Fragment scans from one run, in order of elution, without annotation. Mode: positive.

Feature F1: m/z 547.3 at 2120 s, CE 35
m/z (Th)	RA
319.2	2
337.2	3
381.4	2
405.3	100
503.3	3
529.3	12

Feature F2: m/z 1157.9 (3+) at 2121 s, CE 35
m/z (Th)	RA
942.2	24
1036.2	22
1037.2	11
1093.2	20
1128.2	22
1129.5	13
1139.7	21
1145.7	28
1178.7	12
1179.6	16
1235.5	12
1236.3	18
1401.3	18
1402.2	18
1459.1	15
1460.2	14
1494.3	19
1495.4	39
1503.1	51
1503.8	100
1504.6	72
1505.5	17

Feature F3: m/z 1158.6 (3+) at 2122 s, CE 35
m/z (Th)	RA
943.3	7
1001.3	9
1037.3	13
1038.1	8
1094.0	17
1095.0	18
1130.5	12
1131.3	7
1237.5	17
1238.3	13
1287.3	8
1294.7	11
1401.3	7
1402.3	7
1403.4	9
1404.5	9
1461.9	23
1496.3	7
1497.4	19
1504.0	14
1505.4	100
1506.6	90

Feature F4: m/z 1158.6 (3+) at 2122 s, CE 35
m/z (Th)	RA
987.4	5
1037.6	8
1093.9	5
1094.6	11
1095.2	6
1130.9	12
1147.0	10
1180.5	11
1237.2	6
1237.9	14
1287.3	6
1295.0	9
1359.6	6
1401.3	5
1403.5	9
1461.5	14
1462.3	10
1496.8	15
1497.4	11
1505.3	23
1506.1	100
1562.9	5

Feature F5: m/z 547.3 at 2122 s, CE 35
m/z (Th)	RA
319.3	3
337.2	3
381.2	2
405.3	100
406.4	2
503.3	3
529.3	17

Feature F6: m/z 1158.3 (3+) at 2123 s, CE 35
m/z (Th)	RA
986.3	9
1000.7	11
1036.6	8
1093.3	13
1094.1	8
1129.0	8
1129.8	9
1139.4	8
1145.7	17
1179.3	10
1236.4	17
1293.0	8
1358.3	13
1402.4	21
1460.7	14
1495.3	28
1496.1	21
1500.3	8
1503.7	53
1504.6	100
1561.7	11
1973.3	7

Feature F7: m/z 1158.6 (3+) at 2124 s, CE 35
m/z (Th)	RA
447.1	7
943.6	9
987.4	10
1001.3	7
1037.7	15
1093.8	11
1094.9	22
1130.4	11
1131.2	8
1180.6	8
1236.9	7
1237.9	17
1287.2	12
1404.1	9
1461.5	11
1462.4	13
1497.0	11
1503.6	8
1504.4	10
1505.1	33
1506.0	100
1507.0	41

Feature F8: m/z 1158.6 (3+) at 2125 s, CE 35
m/z (Th)	RA
942.3	6
987.0	7
1000.4	7
1001.3	5
1036.5	10
1037.3	7
1093.9	18
1115.3	7
1129.6	23
1179.2	7
1180.0	6
1236.5	9
1237.3	9
1286.4	7
1402.1	13
1403.0	8
1460.4	11
1495.5	8
1496.3	19
1503.8	7
1504.7	100
1505.8	20

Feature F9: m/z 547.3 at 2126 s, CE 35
m/z (Th)	RA
319.3	3
337.3	3
381.2	2
405.3	100
406.2	3
449.5	2
485.3	2
503.3	2
529.3	20

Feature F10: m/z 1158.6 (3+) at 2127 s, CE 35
m/z (Th)	RA
1001.3	9
1036.8	11
1093.9	14
1094.6	15
1129.7	8
1130.7	14
1146.6	16
1180.1	11
1180.8	10
1237.0	18
1237.8	10
1287.1	11
1294.6	11
1401.3	8
1403.5	18
1461.1	14
1461.9	12
1496.4	29
1497.3	11
1501.4	7
1505.1	73
1505.9	100

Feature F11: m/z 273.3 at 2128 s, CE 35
m/z (Th)	RA
114.2	8
149.2	2
163.2	5
187.2	3
189.1	2
228.1	100
245.3	2
255.1	11

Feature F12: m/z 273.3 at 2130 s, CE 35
m/z (Th)	RA
114.2	8
149.2	4
163.2	4
187.0	3
217.3	2
228.2	100
231.3	2
245.2	2
255.1	10

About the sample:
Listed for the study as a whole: Physcomitrium patens, blank sample
MS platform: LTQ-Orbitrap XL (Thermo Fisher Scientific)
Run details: strain: Gransden; treatment: 15N treatment; organism: Physcomitrium patens; tissue: gametophore
Data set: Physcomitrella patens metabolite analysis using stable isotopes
